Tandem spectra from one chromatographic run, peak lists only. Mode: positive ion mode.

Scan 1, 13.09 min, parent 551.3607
151.148, 39 | 187.108, 39 | 195.095, 34 | 226.265, 29 | 226.953, 51 | 268.297, 30 | 272.178, 28 | 277.175, 28 | 301.214, 29 | 331.222, 28 | 349.187, 34 | 359.308, 31 | 363.170, 28 | 384.881, 28 | 394.314, 29 | 463.326, 48 | 467.284, 30 | 482.269, 36 | 492.547, 37 | 508.541, 100 | 509.547, 53 | 511.316, 33 | 518.127, 30 | 548.348, 31 | 548.434, 33 | 549.330, 35 | 549.361, 85 | 549.451, 34

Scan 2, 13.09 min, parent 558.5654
124.043, 24 | 137.058, 22 | 158.966, 51 | 181.081, 25 | 195.092, 22 | 216.919, 35 | 218.948, 25 | 226.951, 53 | 230.920, 27 | 249.175, 23 | 280.168, 27 | 315.150, 45 | 322.218, 23 | 345.019, 25 | 357.165, 24 | 391.300, 24 | 444.294, 23 | 447.399, 23 | 474.358, 23 | 491.326, 37 | 500.225, 36 | 505.218, 24 | 525.368, 26 | 554.899, 23 | 555.408, 23 | 555.474, 33 | 556.343, 26 | 558.558, 100

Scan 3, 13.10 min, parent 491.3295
158.968, 100 | 173.023, 31 | 207.066, 28 | 207.103, 35 | 216.924, 54 | 219.031, 35 | 237.104, 29 | 239.263, 29 | 264.121, 29 | 277.191, 28 | 298.908, 30 | 305.209, 55 | 313.193, 30 | 318.788, 35 | 319.800, 34 | 321.900, 33 | 333.240, 33 | 335.219, 33 | 339.261, 30 | 349.174, 34 | 415.088, 28 | 429.281, 30 | 433.366, 39 | 459.329, 30 | 470.711, 34 | 488.408, 53 | 489.312, 91 | 489.352, 34

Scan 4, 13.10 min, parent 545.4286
99.085, 31 | 158.962, 48 | 164.920, 28 | 193.085, 32 | 219.057, 28 | 233.039, 26 | 239.081, 32 | 245.185, 32 | 250.134, 29 | 289.178, 27 | 298.141, 27 | 329.768, 26 | 334.210, 26 | 401.192, 27 | 411.132, 30 | 416.314, 33 | 417.248, 26 | 418.086, 28 | 433.250, 27 | 439.265, 32 | 458.297, 27 | 458.357, 34 | 487.379, 26 | 542.441, 51 | 543.295, 44 | 543.391, 91 | 543.436, 100 | 543.521, 50

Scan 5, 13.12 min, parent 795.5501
124.048, 32 | 130.158, 36 | 158.963, 38 | 226.952, 95 | 235.133, 33 | 257.060, 33 | 289.094, 33 | 291.189, 33 | 291.216, 32 | 292.233, 32 | 293.135, 41 | 345.893, 33 | 419.366, 34 | 430.912, 64 | 433.255, 55 | 493.774, 32 | 508.549, 77 | 509.549, 32 | 538.598, 47 | 617.251, 40 | 634.870, 36 | 634.935, 36 | 651.847, 36 | 662.285, 37 | 750.999, 37 | 793.541, 60 | 793.902, 34 | 795.545, 100

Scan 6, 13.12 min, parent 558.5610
158.963, 48 | 169.046, 24 | 177.068, 23 | 214.026, 25 | 216.924, 29 | 218.922, 46 | 226.953, 100 | 236.186, 21 | 248.199, 30 | 271.902, 24 | 273.013, 22 | 284.906, 22 | 289.057, 21 | 297.173, 23 | 307.859, 21 | 323.152, 27 | 375.209, 22 | 433.342, 21 | 455.265, 26 | 461.396, 26 | 487.409, 22 | 488.413, 29 | 489.397, 28 | 499.456, 25 | 527.844, 24 | 556.374, 25 | 556.855, 27 | 558.565, 37

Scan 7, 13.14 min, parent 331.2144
102.127, 64 | 114.096, 89 | 119.049, 64 | 119.088, 100 | 151.145, 96 | 155.066, 49 | 172.014, 55 | 183.058, 66 | 195.087, 87 | 216.859, 42 | 235.128, 67 | 241.268, 45 | 275.157, 95 | 301.180, 42 | 329.182, 69

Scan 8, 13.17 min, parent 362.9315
63.001, 13 | 65.998, 16 | 90.976, 42 | 91.000, 12 | 109.105, 14 | 119.089, 14 | 135.083, 10 | 136.116, 12 | 153.050, 12 | 158.963, 100 | 172.113, 13 | 175.037, 19 | 178.991, 20 | 179.062, 11 | 193.121, 10 | 195.068, 13 | 223.094, 10 | 226.956, 33 | 241.136, 10 | 261.148, 11 | 268.308, 12 | 277.176, 12 | 319.040, 12 | 345.189, 14 | 347.190, 13 | 361.216, 20 | 361.251, 10 | 361.317, 14

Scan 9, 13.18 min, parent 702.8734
158.964, 16 | 226.951, 100 | 227.956, 7 | 294.938, 12 | 362.927, 39 | 430.917, 17

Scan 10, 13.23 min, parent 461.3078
134.983, 27 | 193.083, 28 | 193.124, 27 | 230.887, 25 | 259.155, 28 | 282.894, 25 | 288.918, 27 | 291.132, 28 | 292.226, 28 | 295.892, 27 | 319.146, 25 | 325.794, 25 | 342.216, 29 | 345.086, 28 | 345.186, 25 | 349.154, 26 | 367.237, 30 | 367.348, 27 | 368.314, 33 | 397.324, 26 | 399.302, 35 | 403.305, 28 | 404.329, 24 | 416.254, 27 | 459.259, 27 | 459.303, 30 | 459.339, 44 | 461.303, 100

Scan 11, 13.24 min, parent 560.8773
133.087, 20 | 158.967, 16 | 179.073, 17 | 212.875, 17 | 220.935, 68 | 235.083, 19 | 237.138, 16 | 240.914, 16 | 251.131, 20 | 258.905, 18 | 279.101, 20 | 288.920, 100 | 294.104, 22 | 317.095, 16 | 353.145, 21 | 361.164, 17 | 375.052, 22 | 377.298, 16 | 406.148, 21 | 434.723, 20 | 446.841, 16 | 525.837, 20 | 530.211, 17 | 533.231, 20 | 542.342, 16 | 544.778, 16 | 557.379, 17 | 558.319, 17

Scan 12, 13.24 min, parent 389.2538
121.097, 10 | 133.091, 12 | 134.925, 10 | 145.016, 9 | 149.019, 13 | 154.987, 13 | 155.019, 13 | 158.926, 9 | 160.925, 10 | 178.988, 12 | 200.969, 9 | 210.142, 13 | 211.836, 12 | 234.049, 12 | 248.994, 18 | 251.096, 9 | 253.131, 12 | 261.145, 17 | 276.107, 9 | 315.187, 10 | 319.175, 13 | 333.215, 11 | 342.743, 10 | 345.194, 9 | 347.186, 13 | 371.330, 12 | 387.244, 13 | 389.256, 100

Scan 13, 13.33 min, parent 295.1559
83.026, 39 | 98.976, 41 | 124.992, 40 | 137.961, 44 | 140.917, 41 | 148.898, 36 | 149.131, 45 | 156.890, 40 | 158.926, 100 | 159.117, 37 | 159.888, 40 | 160.125, 41 | 170.928, 74 | 173.098, 55 | 176.934, 34 | 176.956, 33 | 182.888, 36 | 186.920, 37 | 197.893, 33 | 204.929, 40 | 208.903, 49 | 210.901, 34 | 232.925, 40 | 242.910, 36 | 250.938, 36 | 265.128, 36 | 267.916, 40 | 292.899, 35

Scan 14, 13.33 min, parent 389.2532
109.099, 31 | 123.081, 27 | 127.112, 36 | 140.919, 36 | 170.017, 29 | 173.130, 28 | 176.946, 26 | 186.100, 26 | 205.112, 30 | 214.921, 37 | 217.076, 42 | 220.911, 28 | 223.097, 28 | 231.086, 43 | 258.946, 26 | 263.155, 31 | 268.330, 26 | 277.168, 26 | 279.127, 35 | 283.825, 39 | 285.127, 33 | 296.871, 34 | 302.836, 26 | 311.881, 27 | 322.901, 29 | 330.900, 37 | 335.168, 38 | 389.249, 100

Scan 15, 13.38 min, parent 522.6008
111.991, 44 | 150.945, 33 | 196.072, 33 | 197.088, 36 | 262.139, 32 | 302.820, 33 | 304.116, 38 | 305.134, 32 | 310.175, 34 | 321.101, 33 | 338.913, 45 | 352.262, 31 | 358.174, 32 | 379.167, 39 | 383.914, 39 | 384.847, 41 | 390.746, 31 | 399.799, 36 | 463.785, 36 | 464.261, 50 | 467.534, 33 | 468.775, 39 | 477.273, 33 | 477.946, 36 | 478.270, 31 | 481.796, 32 | 507.494, 36 | 522.600, 100

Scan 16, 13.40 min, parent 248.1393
96.996, 60 | 98.935, 38 | 107.957, 42 | 117.064, 49 | 120.950, 41 | 126.971, 41 | 130.932, 36 | 131.975, 44 | 135.052, 42 | 137.959, 45 | 141.055, 46 | 143.074, 36 | 144.920, 36 | 167.920, 100 | 168.926, 46 | 169.922, 47 | 173.906, 46 | 177.898, 35 | 178.918, 40 | 184.948, 47 | 185.928, 35 | 186.923, 48 | 187.929, 47 | 192.897, 47 | 203.935, 61 | 205.098, 52 | 222.924, 53 | 235.034, 44

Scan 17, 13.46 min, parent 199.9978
96.942, 50 | 112.922, 31 | 112.958, 29 | 114.092, 35 | 115.998, 43 | 116.932, 41 | 116.973, 39 | 117.933, 64 | 118.941, 42 | 120.955, 71 | 122.953, 28 | 126.950, 52 | 128.063, 47 | 128.949, 50 | 132.023, 30 | 138.950, 78 | 138.971, 47 | 139.966, 51 | 140.957, 30 | 150.962, 42 | 156.979, 83 | 157.954, 35 | 158.972, 32 | 162.976, 53 | 174.983, 100 | 176.978, 37 | 185.107, 43 | 186.934, 50

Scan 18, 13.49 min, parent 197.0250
97.004, 25 | 102.093, 34 | 106.066, 26 | 106.991, 11 | 119.086, 8 | 120.952, 42 | 121.955, 25 | 122.946, 20 | 131.014, 30 | 134.953, 29 | 137.978, 20 | 138.917, 14 | 138.946, 19 | 138.965, 58 | 140.960, 33 | 141.019, 24 | 145.822, 13 | 152.942, 13 | 153.023, 21 | 154.934, 37 | 156.961, 100 | 157.172, 6 | 157.958, 20 | 158.974, 25 | 174.981, 28 | 175.962, 20 | 180.918, 26 | 187.923, 24

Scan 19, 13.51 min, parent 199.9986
52.041, 39 | 93.069, 42 | 98.960, 36 | 106.993, 38 | 112.955, 31 | 113.966, 34 | 116.933, 40 | 118.969, 30 | 120.956, 58 | 122.084, 45 | 122.948, 37 | 124.949, 41 | 138.907, 37 | 140.959, 100 | 144.903, 40 | 149.907, 31 | 152.961, 46 | 160.952, 31 | 166.930, 32 | 168.965, 32 | 169.895, 36 | 174.983, 73 | 175.970, 38 | 176.983, 37 | 177.958, 43 | 178.200, 34 | 178.977, 36 | 193.907, 37

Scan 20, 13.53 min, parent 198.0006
87.939, 31 | 91.055, 32 | 95.950, 11 | 96.935, 23 | 96.963, 23 | 116.977, 37 | 117.946, 36 | 120.954, 78 | 124.050, 40 | 128.950, 28 | 130.980, 32 | 138.955, 99 | 140.953, 55 | 156.960, 99 | 158.014, 36 | 158.968, 100 | 159.997, 16 | 167.989, 23 | 174.976, 33 | 175.967, 33 | 176.903, 34 | 176.985, 40 | 177.004, 21 | 182.904, 32

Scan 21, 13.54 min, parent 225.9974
104.954, 23 | 115.034, 24 | 115.964, 35 | 116.946, 22 | 118.943, 20 | 120.955, 20 | 122.953, 38 | 122.970, 24 | 123.082, 30 | 128.954, 20 | 133.061, 20 | 135.949, 28 | 138.963, 29 | 139.060, 24 | 139.970, 33 | 140.953, 27 | 141.957, 33 | 148.956, 24 | 156.972, 100 | 169.095, 28 | 174.985, 25 | 176.980, 29 | 180.918, 28 | 184.966, 23 | 196.917, 27 | 201.073, 21 | 203.942, 27 | 214.064, 37

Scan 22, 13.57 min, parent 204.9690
98.962, 27 | 113.971, 30 | 115.962, 25 | 119.093, 47 | 122.966, 35 | 123.965, 29 | 124.965, 37 | 125.983, 31 | 130.084, 9 | 130.957, 18 | 133.977, 32 | 135.947, 32 | 138.959, 31 | 156.972, 28 | 157.982, 28 | 174.984, 45 | 179.934, 32 | 184.971, 100 | 185.189, 9 | 189.096, 25 | 194.012, 5

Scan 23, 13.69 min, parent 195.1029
110.978, 34 | 115.055, 30 | 120.951, 51 | 130.971, 22 | 138.948, 26 | 138.967, 28 | 139.969, 19 | 151.981, 22 | 156.963, 100 | 160.951, 11 | 166.984, 27 | 174.967, 27 | 185.896, 25

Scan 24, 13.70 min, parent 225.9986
95.972, 25 | 96.937, 39 | 97.969, 32 | 98.964, 50 | 100.958, 42 | 103.089, 39 | 104.958, 77 | 114.935, 35 | 114.957, 46 | 116.972, 30 | 118.947, 26 | 122.021, 44 | 126.971, 33 | 131.950, 31 | 138.965, 45 | 140.979, 32 | 149.907, 37 | 150.908, 32 | 154.106, 44 | 156.974, 42 | 163.956, 43 | 166.959, 100 | 167.914, 38 | 169.924, 28 | 174.983, 73 | 184.904, 46 | 184.970, 62 | 186.967, 45

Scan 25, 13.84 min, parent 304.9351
149.136, 39 | 164.926, 26 | 167.917, 16 | 189.123, 53 | 195.104, 26 | 202.897, 55 | 208.935, 49 | 227.894, 42 | 231.920, 69 | 231.944, 49 | 238.153, 17 | 238.885, 42 | 241.170, 48 | 241.191, 55 | 256.904, 10 | 257.906, 46 | 258.725, 14 | 258.940, 45 | 259.119, 41 | 262.917, 44 | 263.909, 100 | 263.963, 45 | 264.915, 29 | 274.076, 28 | 274.897, 43 | 279.893, 43 | 302.948, 40 | 303.111, 47

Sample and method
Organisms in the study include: Acropora, Porites
Mass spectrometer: maXis
Sample: transect sample: B; extract: 70% methanol; setting: Malden island; material: coral or algae tissue disc; method: maXis qTOF positive mode
Data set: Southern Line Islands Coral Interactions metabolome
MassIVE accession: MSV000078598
